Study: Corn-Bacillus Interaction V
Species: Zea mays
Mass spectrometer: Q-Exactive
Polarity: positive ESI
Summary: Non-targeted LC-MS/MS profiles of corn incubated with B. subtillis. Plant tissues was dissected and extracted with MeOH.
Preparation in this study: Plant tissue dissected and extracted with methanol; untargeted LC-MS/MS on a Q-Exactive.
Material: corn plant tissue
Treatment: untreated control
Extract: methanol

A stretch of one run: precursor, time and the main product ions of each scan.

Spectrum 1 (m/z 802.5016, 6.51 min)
277.1842 9; 428.1620 10; 446.1708 20; 456.1558 26; 457.1591 9;
474.1662 48; 475.1694 15; 524.2030 100; 525.2062 32; 613.4467 12

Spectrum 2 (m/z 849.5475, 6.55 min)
80.0549 5; 83.0862 5; 420.1984 4; 527.2766 4; 535.2413 5;
552.2372 30; 553.2430 100; 554.2478 32; 555.2490 5; 571.2645 9

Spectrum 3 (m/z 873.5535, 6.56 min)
461.1950 9; 462.2024 7; 463.2104 6; 535.2339 100; 536.2369 39;
537.2404 5; 594.2471 23; 595.2549 79; 596.2585 31; 873.5532 26

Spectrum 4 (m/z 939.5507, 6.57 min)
497.1814 27; 556.1959 96; 557.1981 52; 558.1969 15; 597.1989 15;
629.2249 100; 630.2275 59; 631.2266 19; 661.2515 48; 662.2535 29

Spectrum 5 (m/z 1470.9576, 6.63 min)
497.1900 21; 556.1968 81; 557.1979 71; 558.2067 11; 629.2252 100;
630.2286 74; 631.2289 39; 661.2495 41; 662.2562 51; 663.2648 18

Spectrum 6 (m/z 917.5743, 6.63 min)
503.2457 31; 547.2326 15; 551.2659 100; 552.2711 76; 553.2756 15;
565.2459 26; 579.2628 22; 607.2559 26; 639.2827 34; 640.2865 16

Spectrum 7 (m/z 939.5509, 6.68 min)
497.1813 21; 556.1957 86; 557.1978 44; 558.1960 13; 597.1990 13;
629.2247 100; 630.2273 59; 631.2256 19; 661.2510 49; 662.2534 28

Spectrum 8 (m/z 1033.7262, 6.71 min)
81.0708 12; 95.0855 15; 134.9818 100; 347.2196 34; 459.2100 11;
575.5042 15; 597.4861 73; 598.4899 26; 709.4785 53; 710.4847 24

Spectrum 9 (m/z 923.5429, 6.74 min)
537.2267 33; 551.2056 17; 556.1953 59; 569.2117 16; 595.1931 22;
629.2247 85; 645.2312 100; 646.2363 50; 647.2347 22; 923.5427 27

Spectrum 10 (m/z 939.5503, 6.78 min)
497.1818 25; 556.1959 92; 557.1977 50; 558.1963 14; 597.1989 14;
629.2250 100; 630.2276 59; 631.2262 18; 661.2512 48; 662.2542 29

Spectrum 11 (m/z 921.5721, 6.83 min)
497.2554 95; 498.2588 47; 581.2391 81; 582.2450 70; 583.2516 64;
625.2693 58; 642.2671 57; 643.2766 100; 644.2792 41; 921.5638 49

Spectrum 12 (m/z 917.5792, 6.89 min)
563.2673 27; 577.2079 40; 589.2450 81; 590.2484 34; 591.2255 21;
592.2313 24; 607.2558 100; 608.2591 43; 885.5517 39; 886.5563 30

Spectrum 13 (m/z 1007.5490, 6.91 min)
556.1954 78; 557.1991 49; 558.2054 14; 629.2252 100; 630.2277 62;
631.2313 20; 661.2526 47; 662.2562 28; 939.5983 40; 940.6008 35

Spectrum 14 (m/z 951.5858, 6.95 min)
458.1706 28; 538.2208 25; 539.2270 19; 597.2349 100; 598.2382 46;
613.2684 23; 641.2590 21; 672.2773 35; 673.2855 25; 951.5880 56

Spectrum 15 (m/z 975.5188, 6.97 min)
525.2233 18; 553.2208 100; 554.2239 48; 555.2363 5; 575.2145 17;
576.2128 5; 591.2764 5; 629.2352 18; 907.5560 14; 908.5553 12

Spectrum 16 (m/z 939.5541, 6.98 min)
497.1813 20; 556.1956 90; 557.1978 48; 558.1959 15; 597.1990 11;
629.2246 100; 630.2271 60; 631.2255 17; 661.2510 47; 662.2535 28
